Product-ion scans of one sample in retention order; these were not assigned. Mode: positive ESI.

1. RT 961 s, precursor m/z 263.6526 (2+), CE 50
mz,intensity
70.065,100
80.461,7
84.044,34
84.081,42
86.096,32
94.561,9
110.071,29
130.049,10
228.406,17
228.435,14
231.125,10
249.135,19

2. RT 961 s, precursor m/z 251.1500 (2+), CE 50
mz,intensity
56.049,6
82.053,7
84.044,17
84.081,100
86.096,30
102.055,6
110.071,75
129.102,14
130.050,6
166.061,11
172.242,4
178.134,13
195.839,5
223.156,6
228.407,65
228.439,19
251.150,36

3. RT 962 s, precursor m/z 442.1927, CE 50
mz,intensity
58.065,46
70.065,72
70.915,33
108.847,35
110.071,100
156.077,41

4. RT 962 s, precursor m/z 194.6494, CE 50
mz,intensity
63.776,34
65.221,32
65.252,31
78.170,33
79.711,35
84.081,100

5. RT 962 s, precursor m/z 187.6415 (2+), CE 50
mz,intensity
55.054,3
56.049,4
67.054,3
72.081,15
84.081,100
85.065,1
85.084,2
129.102,8
130.086,12
147.113,12
179.129,1
183.150,1
228.171,1
246.181,3

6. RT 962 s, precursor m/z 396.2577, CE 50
mz,intensity
84.081,64
147.920,37
151.085,57
169.094,41
268.163,100
396.261,97

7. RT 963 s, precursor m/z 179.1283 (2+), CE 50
mz,intensity
55.054,3
56.049,5
67.054,2
72.081,15
84.081,100
85.065,1
85.084,2
129.102,7
130.086,13
147.113,10
228.410,3
246.182,2

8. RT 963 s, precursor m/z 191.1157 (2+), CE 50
mz,intensity
52.604,7
55.880,9
66.488,7
70.065,100
84.081,24
110.071,47
112.106,7
156.077,25
158.938,7
163.922,8
228.429,17

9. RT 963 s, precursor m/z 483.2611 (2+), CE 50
mz,intensity
101.017,42
112.500,48
129.102,58
164.581,43
185.018,46
228.426,60
232.515,47
240.291,46
278.615,43
337.870,44
481.249,100
676.355,44

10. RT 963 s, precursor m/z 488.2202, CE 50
mz,intensity
86.459,27
88.089,25
104.594,35
111.672,26
185.457,25
228.400,73
228.433,100
322.576,27

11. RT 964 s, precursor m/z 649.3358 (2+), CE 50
mz,intensity
143.959,17
228.313,15
228.373,36
228.424,100
228.442,55
518.139,21

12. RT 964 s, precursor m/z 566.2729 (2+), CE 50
mz,intensity
128.989,30
129.102,66
228.411,100
228.435,30
245.890,31
347.489,32
379.842,35
828.023,30

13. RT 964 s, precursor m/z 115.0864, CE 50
mz,intensity
48.464,5
49.314,4
70.065,100
97.076,5
115.087,10

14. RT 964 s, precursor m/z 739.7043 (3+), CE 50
mz,intensity
157.925,21
228.408,100
410.820,20
1810.309,34

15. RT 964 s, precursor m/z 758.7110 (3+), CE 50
mz,intensity
218.437,17
228.399,46
228.430,100
272.063,18
551.733,19
602.491,18
946.444,20
970.746,18
2215.366,18

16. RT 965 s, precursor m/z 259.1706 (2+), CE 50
mz,intensity
56.049,4
67.054,2
69.070,3
84.044,15
84.081,100
85.084,2
86.096,17
101.108,1
102.055,7
129.102,16
130.050,6
148.060,3
163.134,1
195.113,1
197.164,2
240.171,2
389.239,2

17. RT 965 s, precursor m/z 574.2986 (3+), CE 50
mz,intensity
163.289,14
169.598,12
204.455,12
228.418,100
321.747,16

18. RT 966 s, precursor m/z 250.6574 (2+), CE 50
mz,intensity
56.049,4
69.070,4
70.065,3
79.824,2
84.044,14
84.081,100
86.096,21
102.055,6
104.981,2
110.071,16
129.102,15
130.049,4
135.668,2
148.061,3
166.062,3
178.134,5
200.854,2
228.418,45

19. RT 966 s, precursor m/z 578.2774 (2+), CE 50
mz,intensity
127.087,15
228.418,100
578.278,22
790.265,9

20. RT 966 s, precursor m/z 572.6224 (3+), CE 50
mz,intensity
167.390,6
228.417,100
337.222,5
435.680,6
557.035,5
730.376,6
1693.919,5

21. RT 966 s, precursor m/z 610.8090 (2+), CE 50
mz,intensity
149.846,13
228.418,100
610.812,18
661.576,16

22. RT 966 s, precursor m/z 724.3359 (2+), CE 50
mz,intensity
164.342,11
228.396,29
228.427,100
307.276,11
322.427,11
347.963,11

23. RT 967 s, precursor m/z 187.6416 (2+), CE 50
mz,intensity
55.054,3
56.049,5
60.644,2
67.054,4
70.065,6
72.081,15
80.726,2
84.081,100
114.960,2
127.100,2
129.102,9
130.086,15
147.113,11
228.403,5
246.183,4

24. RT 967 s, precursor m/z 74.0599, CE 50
mz,intensity
43.453,100

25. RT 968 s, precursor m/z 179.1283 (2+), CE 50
mz,intensity
52.878,5
52.972,4
72.081,20
84.081,100
91.574,4
105.272,4
130.086,14
147.112,12
191.180,5
192.078,4
217.825,5
228.406,9
228.434,11

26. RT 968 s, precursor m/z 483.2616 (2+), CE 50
mz,intensity
105.957,5
228.417,100
267.525,5
368.032,5
390.754,5
395.789,5

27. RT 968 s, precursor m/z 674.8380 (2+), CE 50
mz,intensity
155.082,18
228.423,100
608.622,19
674.843,45
720.347,20

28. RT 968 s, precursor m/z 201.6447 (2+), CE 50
mz,intensity
55.054,24
56.049,3
60.056,5
70.065,16
72.081,100
73.084,8
77.481,3
84.081,39
85.084,4
115.621,3
116.071,6
129.102,5
130.099,3
158.092,4
175.119,20
176.121,3
228.417,19
303.215,8

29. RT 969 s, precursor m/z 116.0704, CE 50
mz,intensity
70.065,100
116.070,22

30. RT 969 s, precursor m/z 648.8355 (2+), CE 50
mz,intensity
161.967,29
173.322,27
228.421,100
301.574,25
1287.346,31

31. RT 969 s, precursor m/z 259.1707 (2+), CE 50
mz,intensity
56.049,4
67.054,3
69.070,3
84.044,16
84.081,100
85.084,2
86.096,19
101.108,1
102.055,7
129.102,13
130.050,4
136.165,2
148.061,4
163.133,1
197.165,2
228.411,3
240.170,3
389.240,2

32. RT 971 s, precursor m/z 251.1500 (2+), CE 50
mz,intensity
70.065,11
74.060,6
82.053,13
84.044,7
84.081,69
86.097,26
89.853,6
110.071,100
129.102,19
154.904,7
166.062,13
178.134,16
223.155,7
228.417,45
234.126,6
251.150,49
285.878,7
467.617,6

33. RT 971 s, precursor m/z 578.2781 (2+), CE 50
mz,intensity
129.101,19
180.035,20
228.406,100
228.437,26
229.309,18
246.891,25
266.641,19
442.002,18
544.684,21
578.283,36

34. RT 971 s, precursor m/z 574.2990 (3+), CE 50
mz,intensity
227.969,29
228.400,70
228.432,100
376.691,31
420.602,26
534.744,28
1025.775,28
1044.477,26

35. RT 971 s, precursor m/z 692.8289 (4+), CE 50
mz,intensity
193.060,13
228.417,100
479.026,12
531.312,12
1088.554,16
1213.818,13
1764.332,14

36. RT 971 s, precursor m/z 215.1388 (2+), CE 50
mz,intensity
55.054,1
70.065,100
72.081,5
116.071,2
169.133,1
187.123,2
215.139,5
228.406,8
228.437,2

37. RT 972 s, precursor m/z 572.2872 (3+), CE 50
mz,intensity
176.216,10
228.406,100
228.438,36
1166.120,11

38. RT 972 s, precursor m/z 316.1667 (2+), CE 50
mz,intensity
70.065,100
72.080,25
84.081,26
87.849,25
91.249,26
145.303,25
148.338,24
224.339,25
228.410,42
309.230,29
391.307,29

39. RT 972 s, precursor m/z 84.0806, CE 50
mz,intensity
56.049,25
84.081,100

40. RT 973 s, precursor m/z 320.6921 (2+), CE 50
mz,intensity
70.965,16
84.081,100
110.071,83
129.102,26
148.677,17
228.427,77
267.043,16
343.428,21

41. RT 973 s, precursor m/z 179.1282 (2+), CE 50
mz,intensity
58.286,14
84.081,100
92.592,14
115.832,16
130.085,28
166.324,16
228.403,84
228.435,64

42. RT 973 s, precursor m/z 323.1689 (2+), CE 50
mz,intensity
70.065,8
82.065,8
158.715,6
212.153,5
228.417,100

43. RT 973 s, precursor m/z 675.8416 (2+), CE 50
mz,intensity
155.168,15
171.059,15
176.616,17
228.417,100
268.764,14
318.801,13
323.963,14
819.416,14

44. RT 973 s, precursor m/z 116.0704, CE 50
mz,intensity
70.065,100
116.070,23

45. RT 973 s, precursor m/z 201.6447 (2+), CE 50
mz,intensity
55.054,24
57.057,2
60.055,8
70.065,20
70.388,2
72.081,100
84.081,43
112.087,3
116.071,6
129.102,6
143.597,2
158.092,4
175.119,23
196.531,2
228.414,5
286.186,2
303.213,14
319.592,2

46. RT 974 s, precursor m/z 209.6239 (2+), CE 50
mz,intensity
70.065,80
84.044,44
84.081,100
100.290,17
228.402,67
228.434,72

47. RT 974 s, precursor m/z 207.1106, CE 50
mz,intensity
49.531,43
55.211,44
64.507,39
68.190,43
71.277,45
71.458,44
79.455,48
89.771,44
89.778,41
110.071,100

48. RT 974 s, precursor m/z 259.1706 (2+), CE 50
mz,intensity
62.511,5
63.738,5
79.069,5
84.044,16
84.081,100
86.096,17
97.304,5
129.102,8
228.407,24
265.085,5
265.252,5
459.744,5

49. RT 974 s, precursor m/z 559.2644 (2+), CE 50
mz,intensity
202.997,39
228.428,100
271.139,44
682.412,44
1077.706,45

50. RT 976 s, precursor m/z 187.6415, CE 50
mz,intensity
70.065,28
72.081,40
74.988,11
84.081,100

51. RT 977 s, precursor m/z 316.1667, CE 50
mz,intensity
70.065,100
72.081,19
73.965,16
77.217,13
77.533,14
228.417,75

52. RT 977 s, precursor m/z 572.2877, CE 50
mz,intensity
64.976,34
70.065,100
84.045,43
84.081,53
86.060,82
129.101,40
143.081,33
216.757,33
433.496,29

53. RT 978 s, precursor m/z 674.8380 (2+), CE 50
mz,intensity
143.082,18
155.081,15
171.077,19
197.103,37
228.418,62
315.262,10
610.803,11
674.841,100
1135.559,12

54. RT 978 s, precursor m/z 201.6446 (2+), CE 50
mz,intensity
55.054,35
57.589,11
70.065,29
72.081,94
84.081,57
108.688,12
138.908,12
141.248,12
163.052,11
166.394,11
168.297,12
175.118,21
212.062,12
212.958,12
228.410,100

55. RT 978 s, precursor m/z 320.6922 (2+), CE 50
mz,intensity
69.897,7
72.437,7
75.800,7
78.545,9
84.081,100
87.459,7
110.071,94
111.075,7
129.102,20
162.632,8
178.133,10
215.123,7
223.155,13
228.411,26

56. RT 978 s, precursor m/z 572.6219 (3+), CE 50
mz,intensity
228.385,29
228.410,100
228.480,26

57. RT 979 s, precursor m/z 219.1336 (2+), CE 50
mz,intensity
53.446,10
56.049,12
60.044,40
72.081,27
74.060,100
86.096,41
95.576,12
150.214,11
199.471,12
228.415,38

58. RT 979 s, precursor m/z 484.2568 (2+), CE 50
mz,intensity
228.414,100
239.866,52
248.631,56
289.789,59
349.803,61
484.257,100

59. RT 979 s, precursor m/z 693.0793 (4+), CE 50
mz,intensity
228.395,18
228.426,100
280.162,11
751.757,13
808.877,12
1007.841,12
2105.728,13

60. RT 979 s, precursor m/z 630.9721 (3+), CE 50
mz,intensity
228.384,60
228.407,100
228.460,42
235.132,37
416.674,42
667.332,51
760.395,42
795.407,42

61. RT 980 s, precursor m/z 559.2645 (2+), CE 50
mz,intensity
143.082,25
228.412,100
401.660,14
410.977,17
494.600,16
921.286,15

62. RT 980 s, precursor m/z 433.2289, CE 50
mz,intensity
58.065,15
70.065,12
84.081,100
110.096,17

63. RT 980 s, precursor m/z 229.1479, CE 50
mz,intensity
70.065,100
84.081,7
86.096,1

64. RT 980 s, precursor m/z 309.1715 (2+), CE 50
mz,intensity
70.065,20
84.081,100
86.889,6
102.054,12
116.071,10
129.102,69
140.990,7
175.119,12
180.184,8
194.184,7
228.396,22
228.428,61
301.717,7
318.608,7
432.219,15
489.855,8

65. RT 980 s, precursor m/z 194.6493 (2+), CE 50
mz,intensity
67.287,9
67.572,7
84.081,100
86.097,19
101.622,8
228.401,54
228.434,55

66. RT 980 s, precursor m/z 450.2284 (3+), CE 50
mz,intensity
146.753,20
173.816,21
228.406,100
228.436,47
358.177,19
469.887,23

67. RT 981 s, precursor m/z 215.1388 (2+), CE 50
mz,intensity
70.065,100
72.081,3
116.071,3
132.065,2
187.123,1
215.139,5
228.401,5
228.433,6
345.592,1

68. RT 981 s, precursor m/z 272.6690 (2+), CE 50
mz,intensity
60.056,16
70.065,100
72.081,31
84.081,52
100.208,13
122.444,11
228.407,16
354.623,16
420.694,16

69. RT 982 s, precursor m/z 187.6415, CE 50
mz,intensity
42.389,13
48.270,13
55.750,15
65.143,13
70.065,23
72.081,35
73.846,19
84.081,100
101.617,14
105.200,14
109.273,15
138.658,13

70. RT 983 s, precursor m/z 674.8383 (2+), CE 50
mz,intensity
155.081,16
158.232,12
171.076,18
197.103,18
228.396,27
228.427,100
256.201,14
487.682,14
531.400,17
674.839,88
1135.548,18

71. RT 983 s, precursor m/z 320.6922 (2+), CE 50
mz,intensity
70.646,8
73.430,8
79.491,8
83.061,10
84.081,95
110.071,100
129.102,31
130.086,11
178.134,15
223.153,9
228.410,33
240.072,8

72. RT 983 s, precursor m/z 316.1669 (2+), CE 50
mz,intensity
69.311,17
70.065,100
72.081,24
91.409,16
104.717,19
115.087,23
228.414,30
232.140,24
342.696,19
347.409,19

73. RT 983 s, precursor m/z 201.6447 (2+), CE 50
mz,intensity
50.636,11
70.065,37
72.081,46
84.081,50
94.525,11
109.880,12
112.117,10
146.317,11
152.899,12
220.840,12
228.406,100
228.438,34
236.406,13
282.275,11

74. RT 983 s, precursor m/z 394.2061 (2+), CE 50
mz,intensity
84.081,71
129.102,38
193.490,29
228.405,100
228.435,56
515.259,37
522.656,26
718.449,26

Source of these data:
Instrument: Thermo Orbitrap Exploris 240
Run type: pooled QC
Sample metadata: material: Bacterial cells
Data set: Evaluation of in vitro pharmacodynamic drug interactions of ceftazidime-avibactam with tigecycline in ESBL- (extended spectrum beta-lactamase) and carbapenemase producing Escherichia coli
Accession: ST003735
